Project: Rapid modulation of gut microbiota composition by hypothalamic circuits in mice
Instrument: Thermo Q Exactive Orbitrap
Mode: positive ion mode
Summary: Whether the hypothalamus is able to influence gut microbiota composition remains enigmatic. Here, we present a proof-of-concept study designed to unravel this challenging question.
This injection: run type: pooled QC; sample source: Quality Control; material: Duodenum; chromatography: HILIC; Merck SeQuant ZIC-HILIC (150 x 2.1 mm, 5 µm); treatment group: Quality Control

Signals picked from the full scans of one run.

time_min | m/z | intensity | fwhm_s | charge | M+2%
22.68 | 195.0054 | 3.1e4 | 141 | - | -
22.68 | 352.2959 | 3.0e4 | 109 | - | -
22.68 | 134.9664 | 2.6e4 | 35 | - | -
22.73 | 267.9625 | 3.4e4 | 115 | - | -
22.73 | 637.5578 | 3.2e4 | 86 | - | -
22.84 | 114.0629 | 1.7e5 | 67 | - | -
22.84 | 114.0724 | 8.9e4 | 16 | - | -
22.84 | 188.1281 | 2.7e4 | 135 | - | -
22.89 | 152.0220 | 3.1e4 | 163 | - | -
22.94 | 90.0941 | 3.8e4 | 48 | - | -
22.94 | 173.0434 | 3.1e4 | 42 | - | -
22.94 | 169.1335 | 2.7e4 | 13 | - | -
23.00 | 269.1071 | 7.9e4 | 279 | - | -
23.00 | 186.0762 | 3.2e4 | 13 | - | -
23.00 | 200.1393 | 2.9e4 | 80 | - | -
23.00 | 79.0430 | 2.6e4 | 29 | - | -
23.05 | 175.9542 | 7.3e4 | 272 | - | -
23.10 | 538.5188 | 3.4e4 | 195 | - | -
23.21 | 286.6917 | 4.5e4 | 29 | - | -
23.32 | 142.9480 | 8.4e4 | 407 | - | -
23.32 | 239.1490 | 3.2e4 | 13 | - | -
23.32 | 73.0285 | 2.9e4 | 51 | - | -
23.32 | 139.9146 | 2.7e4 | 51 | - | -
23.32 | 441.3399 | 2.6e4 | 67 | - | -
23.37 | 610.5402 | 1.2e5 | 729 | - | -
23.42 | 104.0706 | 1.2e6 | 61 | - | -
23.42 | 227.1388 | 4.2e4 | 96 | - | -
23.42 | 144.1383 | 3.1e4 | 163 | - | -
23.42 | 392.3153 | 2.9e4 | 147 | - | -
23.42 | 174.1125 | 2.8e4 | 19 | - | -
23.42 | 372.2894 | 2.7e4 | 109 | - | -
23.53 | 202.1801 | 2.7e4 | 58 | - | -
23.58 | 83.0395 | 1.1e5 | 19 | - | -
23.58 | 662.5716 | 7.3e4 | 580 | - | -
23.58 | 374.3262 | 2.7e4 | 93 | - | -
23.58 | 355.3396 | 2.6e4 | 61 | - | -
23.64 | 144.9822 | 1.4e6 | 93 | - | -
23.64 | 110.0600 | 9.8e4 | 86 | - | -
23.64 | 111.0202 | 2.8e4 | 29 | - | -
23.64 | 226.1649 | 2.8e4 | 29 | - | -
